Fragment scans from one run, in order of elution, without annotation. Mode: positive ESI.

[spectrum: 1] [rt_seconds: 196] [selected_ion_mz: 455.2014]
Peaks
101.0169, 5
105.0679, 5
116.0676, 6
120.0787, 9
123.1148, 5
124.1223, 6
130.0908, 5
132.0793, 57
133.0827, 8
178.0855, 100
179.0907, 19
182.0560, 4
192.0996, 4
211.1401, 6
229.0787, 4
244.1295, 4
265.0474, 6
278.0992, 21
291.1671, 8
296.1124, 81
297.1192, 18
298.1124, 6
338.0981, 4
354.1693, 6
393.0502, 5
413.2661, 4
453.2483, 6
453.2803, 5

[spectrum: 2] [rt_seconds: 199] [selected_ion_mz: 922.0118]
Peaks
135.0812, 4
183.1430, 4
263.0810, 4
293.1506, 4
303.0896, 12
305.0807, 4
341.1126, 4
352.1401, 4
356.1135, 4
360.1285, 4
363.2351, 4
399.1435, 4
403.1593, 5
404.1715, 5
455.1947, 4
469.2484, 4
518.0029, 4
537.2230, 6
549.1277, 4
568.2247, 5
611.1085, 4
622.0396, 4
641.1646, 4
645.0082, 4
677.9574, 5
687.1580, 5
790.0122, 4
922.0209, 100

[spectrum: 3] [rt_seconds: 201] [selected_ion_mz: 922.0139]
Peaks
203.1013, 3
235.0597, 3
271.1724, 5
285.0779, 3
290.0756, 3
298.1997, 3
303.0913, 11
304.0964, 5
306.1552, 5
311.1239, 3
324.1705, 3
334.1513, 3
359.1852, 4
369.1417, 3
439.2351, 3
457.1716, 3
489.0301, 4
586.8315, 4
602.1943, 3
622.0353, 4
629.7726, 3
639.4290, 3
653.6409, 3
718.2285, 4
783.5278, 3
788.9809, 3
844.2372, 3
922.0102, 100

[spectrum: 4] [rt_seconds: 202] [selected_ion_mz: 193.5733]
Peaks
124.9891, 20
133.0630, 15
135.0476, 80
137.0943, 13
139.9763, 14
142.0614, 23
143.0866, 14
145.0301, 40
147.0070, 15
153.0457, 13
154.0398, 16
161.0562, 13
161.1024, 17
169.9671, 17
182.0648, 100

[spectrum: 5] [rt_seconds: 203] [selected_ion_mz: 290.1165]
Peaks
233.0476, 20
234.0537, 6
235.0466, 4
236.0550, 100
242.0527, 43
243.0562, 8
262.0841, 23
271.0893, 27
282.0959, 3
290.1170, 34

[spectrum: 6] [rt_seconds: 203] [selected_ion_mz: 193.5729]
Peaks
105.0710, 54
119.0782, 34
135.0382, 68
136.0250, 39
145.0277, 100
149.0966, 34
152.0900, 36
154.0377, 55
159.0364, 38
161.0081, 32
163.0349, 44
172.1365, 40
173.0560, 70
177.0913, 37
182.0669, 86
183.0596, 33
186.1210, 61
188.9786, 33

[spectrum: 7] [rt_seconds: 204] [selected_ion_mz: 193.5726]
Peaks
107.0524, 41
109.1019, 40
119.0743, 35
122.1009, 31
131.0848, 37
133.1034, 37
135.0424, 100
140.0490, 52
147.9728, 37
149.0750, 31
154.0337, 78
154.0944, 33
155.0539, 49
174.1497, 35
182.0626, 31

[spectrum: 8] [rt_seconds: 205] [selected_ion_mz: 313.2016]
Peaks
100.1113, 54
120.0836, 8
123.1011, 6
124.0753, 8
131.0904, 7
135.0055, 7
138.0803, 6
146.1171, 100
147.1143, 10
154.0675, 7
162.1262, 7
172.0367, 10
178.1521, 8
186.1224, 8
188.1422, 10
189.0955, 9
190.0544, 12
200.1413, 8
226.0862, 8
254.1156, 10
266.0786, 8
277.1422, 8
291.1180, 7
304.1309, 6
309.1231, 25
310.1249, 11
311.1414, 9
311.1804, 11

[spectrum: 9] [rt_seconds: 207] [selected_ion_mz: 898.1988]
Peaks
277.1776, 100
278.1793, 13
644.0120, 12

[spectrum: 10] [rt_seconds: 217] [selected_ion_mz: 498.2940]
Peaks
112.0729, 6
142.0876, 7
153.0815, 5
173.0930, 6
178.1254, 9
206.1546, 8
207.1102, 7
213.0536, 7
213.1226, 6
215.0724, 6
219.1643, 7
238.0966, 6
244.0914, 9
247.0446, 5
341.1044, 6
392.2004, 6
395.2052, 8
396.1917, 6
409.2169, 9
411.2177, 6
413.2179, 6
431.2393, 12
449.2418, 100
450.2430, 22
467.2514, 76
468.2588, 20
495.2579, 7
498.2905, 37

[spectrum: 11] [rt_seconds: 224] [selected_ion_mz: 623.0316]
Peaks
125.9906, 3
269.9355, 4
287.9483, 4
289.9429, 7
290.9293, 4
291.9372, 4
329.9570, 5
331.9510, 11
333.9474, 4
351.9594, 7
353.9538, 5
373.9637, 4
393.9687, 22
395.9646, 4
413.9755, 15
415.9729, 14
455.9870, 19
457.9805, 6
475.9929, 23
477.9889, 38
478.9849, 5
540.0052, 100
541.0094, 11
558.0162, 32
559.0200, 4
623.0320, 87

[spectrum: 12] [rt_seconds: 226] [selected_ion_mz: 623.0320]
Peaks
125.9912, 4
269.9350, 4
287.9471, 5
289.9431, 7
290.9268, 4
311.9476, 3
329.9570, 4
331.9535, 13
333.9510, 4
349.9622, 3
351.9587, 7
353.9538, 3
373.9645, 5
393.9691, 23
395.9648, 3
413.9764, 15
415.9720, 13
455.9868, 20
457.9834, 6
475.9940, 23
477.9898, 41
478.9891, 4
540.0059, 100
541.0097, 12
558.0162, 33
559.0172, 4
602.0200, 3
623.0322, 81

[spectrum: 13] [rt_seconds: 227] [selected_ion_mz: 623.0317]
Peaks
125.9907, 3
287.9482, 4
289.9414, 6
290.9257, 4
309.9527, 4
329.9589, 4
331.9532, 11
333.9503, 3
349.9628, 4
351.9591, 8
353.9550, 5
373.9666, 4
391.9757, 4
393.9704, 21
395.9663, 4
413.9751, 16
415.9712, 14
455.9878, 19
457.9817, 7
475.9943, 25
477.9890, 40
478.9872, 5
540.0062, 100
541.0092, 12
558.0165, 34
559.0185, 4
623.0323, 89

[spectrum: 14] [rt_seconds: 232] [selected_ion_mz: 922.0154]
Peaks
137.1331, 3
139.0957, 4
147.0426, 4
213.1173, 8
277.1313, 5
280.0401, 4
287.0561, 4
309.0416, 5
311.0971, 4
312.1963, 4
331.0289, 3
337.1614, 4
343.0977, 4
367.1903, 5
379.0423, 5
445.1838, 4
470.1652, 4
511.3001, 3
554.2696, 4
557.1923, 4
557.2215, 5
576.6396, 4
591.2881, 4
616.7019, 5
617.1229, 5
730.1897, 4
800.2227, 4
922.0103, 100

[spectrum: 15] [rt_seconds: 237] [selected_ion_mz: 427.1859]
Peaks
95.0861, 6
106.0742, 4
121.0977, 4
133.0997, 5
149.0603, 4
159.1153, 5
166.0475, 4
178.0498, 43
179.0580, 8
189.1613, 4
191.0978, 4
192.0629, 20
202.1065, 6
218.0501, 4
220.0729, 6
229.0659, 4
229.1968, 8
234.0771, 4
234.1132, 100
235.1172, 9
236.0577, 4
257.2025, 4
264.0714, 4
266.0814, 100
267.0875, 23
275.1599, 4
275.1923, 4
279.1379, 4

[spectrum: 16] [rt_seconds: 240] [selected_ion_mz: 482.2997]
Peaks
126.0984, 8
146.0614, 9
147.0824, 7
164.0914, 8
169.0989, 12
178.1572, 13
202.0709, 7
202.0995, 10
202.1610, 16
243.1327, 12
277.2051, 7
336.0791, 8
375.2032, 11
376.1959, 7
393.2185, 15
394.1965, 8
394.2401, 7
397.2103, 7
401.1823, 7
425.8220, 7
433.2492, 86
434.2507, 33
451.0920, 7
451.2560, 100
452.2597, 13
453.2568, 9
479.2948, 9
482.3012, 50

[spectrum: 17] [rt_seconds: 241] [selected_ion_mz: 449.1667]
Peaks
105.0723, 8
110.0718, 7
123.1166, 7
149.0250, 11
155.0869, 8
156.0279, 7
174.0681, 7
189.1259, 9
203.1073, 7
220.1208, 7
223.0941, 6
231.1619, 7
247.1302, 8
294.0677, 7
306.1285, 7
311.1514, 7
318.0735, 12
336.0859, 100
337.0972, 12
345.1750, 8
363.1196, 7
371.1714, 7
384.1906, 8
391.2173, 8
396.7154, 7
421.1600, 7
447.0823, 7
449.1681, 20

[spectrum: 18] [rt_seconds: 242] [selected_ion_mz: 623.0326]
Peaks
125.9908, 4
213.1226, 37
214.1258, 5
268.0960, 38
269.0987, 9
269.9372, 5
289.9432, 7
290.9270, 4
296.0925, 10
329.9589, 4
331.9534, 12
333.9479, 4
351.9587, 8
373.9624, 4
393.9700, 25
395.9681, 5
413.9759, 14
415.9723, 16
455.9875, 18
457.9824, 7
475.9928, 19
477.9890, 37
478.9867, 6
540.0068, 100
541.0089, 10
558.0159, 35
559.0166, 4
623.0320, 92

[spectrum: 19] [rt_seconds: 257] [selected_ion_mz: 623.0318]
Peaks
125.9915, 4
269.9375, 4
287.9477, 4
289.9430, 7
290.9262, 5
291.9379, 5
311.9488, 4
331.9516, 13
333.9485, 4
351.9606, 8
353.9532, 5
373.9621, 4
393.9689, 23
395.9685, 4
413.9753, 14
415.9702, 16
455.9868, 19
457.9820, 6
475.9927, 25
477.9896, 38
478.9843, 4
540.0049, 100
541.0084, 11
558.0168, 33
559.0173, 4
623.0305, 99

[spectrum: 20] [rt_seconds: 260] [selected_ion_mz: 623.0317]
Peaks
125.9900, 4
269.9347, 4
287.9465, 4
289.9425, 7
290.9283, 5
291.9391, 5
311.9471, 4
329.9568, 4
331.9535, 11
333.9507, 4
351.9593, 8
352.9452, 4
353.9567, 6
373.9629, 4
393.9698, 23
413.9745, 16
415.9721, 15
455.9879, 20
457.9844, 6
475.9941, 25
477.9879, 39
478.9892, 4
540.0048, 99
541.0085, 13
558.0166, 32
559.0217, 4
623.0311, 100

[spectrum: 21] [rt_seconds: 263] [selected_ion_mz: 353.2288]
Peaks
102.0887, 6
105.0318, 9
107.0487, 8
123.1107, 8
132.0837, 7
133.1014, 10
137.1286, 7
149.1032, 8
151.0338, 8
161.0936, 8
177.1249, 9
183.0827, 7
202.1094, 11
202.1448, 7
218.1639, 8
231.1045, 7
247.0818, 9
249.0873, 7
271.1980, 7
287.1313, 13
287.1884, 13
301.1202, 7
303.1056, 9
309.1406, 7
317.2059, 9
335.2289, 8
351.2026, 14
353.2263, 100

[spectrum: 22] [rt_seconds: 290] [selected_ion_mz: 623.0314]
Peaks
125.9916, 5
204.9751, 4
269.9395, 4
287.9468, 4
289.9409, 7
290.9255, 5
291.9387, 5
311.9457, 4
329.9555, 4
331.9520, 13
351.9579, 9
353.9567, 5
373.9643, 5
391.9732, 4
393.9693, 22
411.9814, 4
413.9762, 14
415.9702, 14
455.9871, 19
457.9823, 7
475.9925, 25
477.9899, 37
478.9866, 5
540.0062, 100
541.0095, 13
558.0159, 30
559.0223, 5
623.0316, 86

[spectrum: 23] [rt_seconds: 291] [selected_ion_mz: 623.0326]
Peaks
289.9431, 6
311.9459, 4
331.9529, 11
333.9502, 4
351.9592, 9
352.9434, 3
353.9551, 5
373.9634, 4
393.9700, 21
395.9669, 5
413.9756, 14
415.9723, 13
455.9867, 18
457.9822, 6
475.9930, 20
477.9881, 39
478.9878, 4
540.0067, 100
541.0107, 13
558.0164, 32
559.0200, 4
623.0325, 93

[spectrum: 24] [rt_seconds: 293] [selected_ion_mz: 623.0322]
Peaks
125.9904, 4
289.9435, 6
290.9262, 5
291.9388, 5
329.9583, 4
331.9534, 10
333.9516, 4
351.9581, 8
353.9542, 4
373.9636, 4
393.9717, 19
413.9761, 16
415.9720, 11
455.9882, 19
457.9810, 6
475.9936, 19
477.9880, 38
540.0062, 100
541.0095, 12
558.0168, 32
559.0223, 4
623.0325, 100

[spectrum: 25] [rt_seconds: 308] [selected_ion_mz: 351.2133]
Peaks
95.0842, 10
109.1060, 4
119.9611, 6
135.1202, 5
149.1005, 5
155.0085, 5
161.1298, 6
163.0393, 7
167.0400, 7
171.1059, 4
173.1120, 5
177.1225, 8
184.9795, 4
191.1118, 7
203.1456, 5
211.1273, 5
235.1333, 5
245.1119, 8
247.1387, 6
254.1641, 5
263.1244, 100
269.1055, 6
285.1467, 4
287.9455, 5
294.2424, 5
327.2126, 5
331.2332, 5
349.1656, 14

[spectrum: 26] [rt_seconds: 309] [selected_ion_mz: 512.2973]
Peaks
95.0843, 11
107.0906, 10
109.0973, 9
116.0470, 10
129.0561, 37
135.1191, 6
143.0684, 16
157.0827, 10
159.1184, 5
161.1305, 8
162.1264, 9
171.1003, 8
180.1369, 30
181.1402, 6
198.1463, 9
200.1380, 5
202.1062, 7
229.1991, 5
236.1463, 6
245.1982, 6
263.2395, 7
306.2799, 7
337.2736, 100
338.2732, 29
352.1538, 6
371.2764, 9
377.1878, 6
417.2435, 5

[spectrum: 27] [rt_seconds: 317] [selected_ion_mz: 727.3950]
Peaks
146.9968, 7
189.0433, 9
199.0631, 10
203.0571, 9
211.0629, 16
215.0606, 10
217.0748, 26
227.0607, 7
229.0743, 65
230.0805, 6
231.0912, 19
233.0708, 15
241.0753, 14
245.0716, 14
247.0841, 100
248.0890, 8
253.0724, 7
255.0907, 20
257.0714, 10
259.0847, 33
265.0725, 9
271.0843, 12
273.1001, 42
275.0788, 14
283.0835, 16
349.1675, 8
365.1620, 14
383.1819, 11

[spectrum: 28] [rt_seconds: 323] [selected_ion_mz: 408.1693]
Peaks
119.0837, 3
121.0283, 36
139.0270, 4
149.0602, 100
150.0624, 8
167.0709, 9
194.0915, 4
195.0992, 7
202.1127, 3
217.0824, 28
218.0849, 3
235.0954, 9
241.0425, 8
259.0477, 60
263.0331, 3
269.0598, 3
277.0611, 3
285.0982, 5
287.0806, 16
288.0875, 3
295.0926, 5
297.1022, 13
315.1122, 28
316.1096, 5

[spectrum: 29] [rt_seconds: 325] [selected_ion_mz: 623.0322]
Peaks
125.9909, 4
269.9356, 4
287.9468, 4
289.9402, 9
290.9258, 5
291.9357, 5
309.9511, 4
311.9433, 5
329.9583, 5
331.9526, 13
333.9490, 4
351.9591, 11
353.9567, 6
373.9654, 4
391.9719, 5
393.9691, 24
395.9648, 4
413.9748, 15
415.9708, 14
455.9872, 23
457.9836, 7
475.9939, 26
477.9890, 44
478.9872, 4
540.0058, 100
541.0067, 11
558.0166, 32
623.0330, 93

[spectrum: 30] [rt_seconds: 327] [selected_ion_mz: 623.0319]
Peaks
269.9371, 4
287.9449, 5
289.9396, 8
291.9411, 4
331.9534, 12
333.9478, 4
351.9601, 7
352.9434, 4
353.9539, 6
373.9645, 4
393.9682, 18
413.9760, 12
415.9720, 13
455.9870, 16
457.9847, 7
475.9921, 23
477.9877, 38
478.9892, 4
540.0058, 95
541.0062, 10
558.0183, 30
559.0213, 4
623.0308, 100

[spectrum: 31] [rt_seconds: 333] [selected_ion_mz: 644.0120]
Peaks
149.1373, 3
206.1543, 3
331.1870, 100
332.1918, 25
333.2007, 42
334.2123, 5
335.1535, 3
335.2149, 24
336.2059, 4
398.1726, 4
411.2029, 6
566.2119, 4
602.0217, 6

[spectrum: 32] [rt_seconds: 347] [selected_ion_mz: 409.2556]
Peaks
96.0179, 15
109.1031, 6
131.0871, 7
145.1014, 11
156.0369, 38
159.1174, 7
169.0464, 100
171.0605, 6
183.0631, 24
184.0746, 7
197.0724, 6
211.0903, 14
225.1073, 19
226.1105, 14
265.1410, 7
280.1643, 71
281.1324, 34
281.1656, 16
282.1381, 6
312.1533, 7
321.1281, 6
321.1643, 52
322.1760, 15
336.1866, 6
344.1320, 6
353.1869, 8
358.2056, 7
409.2603, 8

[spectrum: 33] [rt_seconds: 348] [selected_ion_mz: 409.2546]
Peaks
97.0276, 4
128.0511, 4
156.0365, 8
159.0275, 4
169.0467, 20
170.0524, 4
172.0800, 3
183.0614, 5
195.1063, 3
211.0928, 5
223.1498, 3
225.1079, 7
226.1137, 4
227.0946, 3
266.1552, 3
275.1123, 3
276.2297, 4
280.1620, 7
281.1360, 100
282.1443, 12
294.2464, 4
306.2028, 4
321.1686, 40
322.1655, 7
335.1807, 5
367.1818, 4
368.2802, 3
409.2563, 4

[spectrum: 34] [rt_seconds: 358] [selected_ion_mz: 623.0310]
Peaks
125.9902, 5
274.9325, 4
287.9456, 5
289.9434, 7
290.9278, 4
291.9382, 4
309.9516, 4
311.9477, 5
329.9572, 4
331.9526, 12
333.9478, 6
351.9581, 10
352.9432, 4
353.9554, 5
373.9657, 4
393.9691, 26
411.9762, 4
413.9762, 18
415.9721, 16
455.9895, 20
457.9842, 8
475.9916, 26
477.9889, 41
478.9938, 4
540.0052, 100
541.0075, 14
558.0135, 37
623.0312, 99

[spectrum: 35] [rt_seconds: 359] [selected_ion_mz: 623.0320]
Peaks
204.9733, 4
269.9380, 4
289.9440, 9
290.9285, 4
291.9377, 4
329.9565, 4
331.9513, 14
333.9460, 4
349.9636, 4
351.9588, 10
353.9565, 5
373.9606, 4
393.9700, 26
395.9655, 5
413.9775, 17
415.9706, 13
416.9573, 4
455.9862, 21
457.9847, 6
475.9926, 27
477.9885, 42
478.9840, 4
540.0052, 100
541.0075, 13
558.0161, 35
623.0326, 98

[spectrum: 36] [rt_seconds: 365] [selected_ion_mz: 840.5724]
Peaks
146.9807, 55
175.1088, 8
184.0726, 30
186.1769, 7
203.1080, 9
207.1002, 7
214.1593, 7
215.1412, 8
229.1439, 12
240.1368, 7
247.1191, 8
270.1435, 8
274.1638, 8
291.2512, 8
320.1879, 8
339.2954, 32
347.2153, 9
351.1824, 8
353.1999, 16
393.3141, 9
477.2568, 9
485.2653, 70
486.2516, 9
544.3411, 100
545.3420, 16
599.1124, 11
625.4579, 7
837.4662, 8

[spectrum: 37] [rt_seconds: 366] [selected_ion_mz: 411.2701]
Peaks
156.0367, 7
169.0467, 16
170.0459, 4
183.0638, 6
188.0273, 3
255.2294, 10
269.1323, 5
281.1352, 100
282.1379, 14
312.2897, 9

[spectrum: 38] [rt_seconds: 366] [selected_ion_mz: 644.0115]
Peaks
150.0863, 7
191.1750, 6
195.1106, 5
199.1053, 7
199.1558, 5
206.1265, 100
207.1014, 7
207.1312, 6
226.1913, 5
247.1372, 9
249.1489, 6
263.0822, 6
282.0592, 5
317.1019, 7
322.2450, 7
333.1979, 41
334.2101, 5
335.2183, 31
336.2260, 6
349.2298, 7
359.1811, 6
367.1750, 6
369.1941, 6
525.2603, 5
561.2568, 5
563.3625, 6
583.0677, 5
641.3244, 7

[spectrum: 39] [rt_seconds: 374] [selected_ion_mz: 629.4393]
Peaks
207.1004, 11
247.1309, 15
317.2065, 100
318.2129, 17
319.2130, 4
335.2182, 8
351.1833, 11
369.1934, 11

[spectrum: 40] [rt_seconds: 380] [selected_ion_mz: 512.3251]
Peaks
133.0843, 23
146.1015, 13
177.1120, 23
184.0750, 24
195.0752, 7
202.1164, 12
215.0912, 9
221.1333, 18
239.1404, 12
261.1310, 7
303.1113, 8
313.2113, 7
331.1689, 8
336.3236, 8
368.3041, 9
422.8112, 8
425.8347, 9
435.2304, 7
437.3148, 7
449.3127, 9
450.2924, 7
453.2951, 10
481.3231, 12
482.3394, 9
509.5831, 8
510.3095, 6
510.5827, 9
512.3234, 100

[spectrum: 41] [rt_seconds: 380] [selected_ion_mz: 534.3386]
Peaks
133.0824, 14
175.1566, 6
177.1022, 7
178.1056, 6
184.0754, 34
201.1203, 10
207.0566, 6
207.1301, 6
221.1330, 8
223.0960, 12
223.1467, 6
224.1336, 7
241.1136, 7
241.9328, 6
247.1682, 6
261.1322, 7
283.1588, 8
305.1500, 8
317.2069, 18
321.2750, 6
327.2012, 8
345.2992, 8
355.1414, 7
367.2644, 6
435.3477, 7
481.2860, 7
495.3425, 8
534.3372, 100

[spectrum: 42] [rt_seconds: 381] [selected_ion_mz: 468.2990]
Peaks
133.0838, 27
135.1202, 10
142.1220, 15
145.1036, 8
146.0939, 10
159.0796, 9
161.1365, 8
173.0742, 12
174.0394, 10
175.1448, 9
177.1119, 32
177.1579, 12
179.1468, 9
221.1398, 19
235.1741, 22
253.1565, 13
283.1852, 12
284.1551, 9
317.2136, 10
362.2458, 9
383.2571, 9
428.3524, 9
449.3099, 9
465.2950, 23
465.7916, 8
466.2146, 9
466.2946, 30
468.2970, 100

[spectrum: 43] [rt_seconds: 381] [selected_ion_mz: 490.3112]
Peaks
95.0852, 5
133.0874, 11
144.0745, 4
161.1333, 4
177.1133, 14
179.1048, 7
191.1427, 6
195.0650, 8
217.1021, 5
217.1628, 4
221.1405, 7
225.0796, 4
231.1730, 4
239.1504, 4
275.1656, 4
283.1774, 7
290.1393, 4
305.1610, 4
321.2374, 4
347.1635, 5
351.1839, 4
375.1998, 6
424.3251, 9
443.3550, 4
453.3383, 4
463.2574, 4
481.2607, 4
490.3135, 100

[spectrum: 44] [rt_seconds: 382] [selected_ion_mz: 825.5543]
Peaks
133.0872, 1
177.1090, 1
181.1280, 1
184.0752, 1
196.1278, 1
205.1275, 1
207.1030, 1
321.2396, 1
340.3223, 1
437.2629, 1
482.2885, 1
483.3209, 1
497.2863, 1
513.3202, 1
603.5372, 1
604.5292, 1
825.5544, 100

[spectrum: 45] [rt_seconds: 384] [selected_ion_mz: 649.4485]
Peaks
235.1302, 10
236.1318, 1
337.2341, 5
351.1807, 1
649.4487, 100

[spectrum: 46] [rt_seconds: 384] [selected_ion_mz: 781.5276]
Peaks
133.0864, 1
177.1098, 1
184.0757, 1
235.1274, 2
236.1309, 1
243.1374, 1
317.2125, 1
337.2320, 1
465.3000, 3
466.2986, 2
467.3097, 1
468.3127, 1
483.3022, 1
781.5294, 100

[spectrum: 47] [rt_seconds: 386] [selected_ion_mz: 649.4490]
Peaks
166.0964, 5
177.1241, 37
178.1262, 4
195.0988, 5
195.1348, 4
207.0979, 5
221.1139, 5
235.1309, 3
247.0856, 3
319.2227, 7
337.2335, 81
338.2366, 11
649.4501, 100

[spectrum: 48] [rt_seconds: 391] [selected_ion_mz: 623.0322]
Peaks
204.9726, 4
245.9371, 4
269.9368, 4
287.9462, 5
289.9435, 6
290.9276, 4
331.9542, 11
349.9630, 5
351.9574, 8
353.9548, 4
393.9701, 24
395.9656, 4
413.9775, 16
415.9734, 13
455.9891, 17
456.9888, 4
457.9878, 6
475.9943, 19
477.9884, 37
478.9815, 5
540.0062, 95
541.0067, 12
558.0174, 34
559.0139, 4
623.0323, 100

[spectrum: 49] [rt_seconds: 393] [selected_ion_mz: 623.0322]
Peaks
287.9470, 5
289.9421, 5
291.9381, 5
331.9538, 11
333.9502, 4
351.9586, 8
353.9512, 4
393.9684, 22
395.9678, 5
413.9755, 12
415.9717, 12
455.9851, 19
457.9813, 7
475.9954, 22
477.9878, 37
478.9931, 4
540.0057, 100
541.0088, 13
558.0171, 34
623.0322, 91

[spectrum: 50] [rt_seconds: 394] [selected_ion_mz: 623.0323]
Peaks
125.9915, 4
274.9316, 4
287.9487, 6
289.9420, 6
291.9372, 4
331.9532, 12
333.9465, 4
349.9612, 4
351.9561, 9
352.9490, 4
353.9560, 4
373.9674, 3
393.9698, 21
395.9627, 3
413.9755, 14
415.9724, 13
455.9865, 19
457.9817, 7
475.9931, 23
477.9891, 40
478.9890, 4
540.0057, 100
541.0081, 11
558.0151, 34
559.0210, 4
623.0322, 99

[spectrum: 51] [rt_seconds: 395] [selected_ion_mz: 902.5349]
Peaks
184.0731, 100
185.0803, 11
373.2379, 14
391.2427, 15
541.3472, 13
553.2227, 26
554.2242, 11
555.3243, 9
559.3613, 11
567.2367, 18
612.2972, 16
613.2979, 9
625.2396, 9
626.3164, 11
679.3144, 18
683.3583, 23
684.3238, 11
695.3126, 12
713.3445, 16
738.3934, 12
740.4307, 9
742.4286, 14
772.3989, 38
773.4103, 11
809.4553, 9
843.4654, 29
844.4567, 12
902.5361, 92

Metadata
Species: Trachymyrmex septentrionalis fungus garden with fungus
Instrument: maXis
Strain: JKS1884
Extract: dichloromethane-methanol 2:1
Material: fungus garden
Method: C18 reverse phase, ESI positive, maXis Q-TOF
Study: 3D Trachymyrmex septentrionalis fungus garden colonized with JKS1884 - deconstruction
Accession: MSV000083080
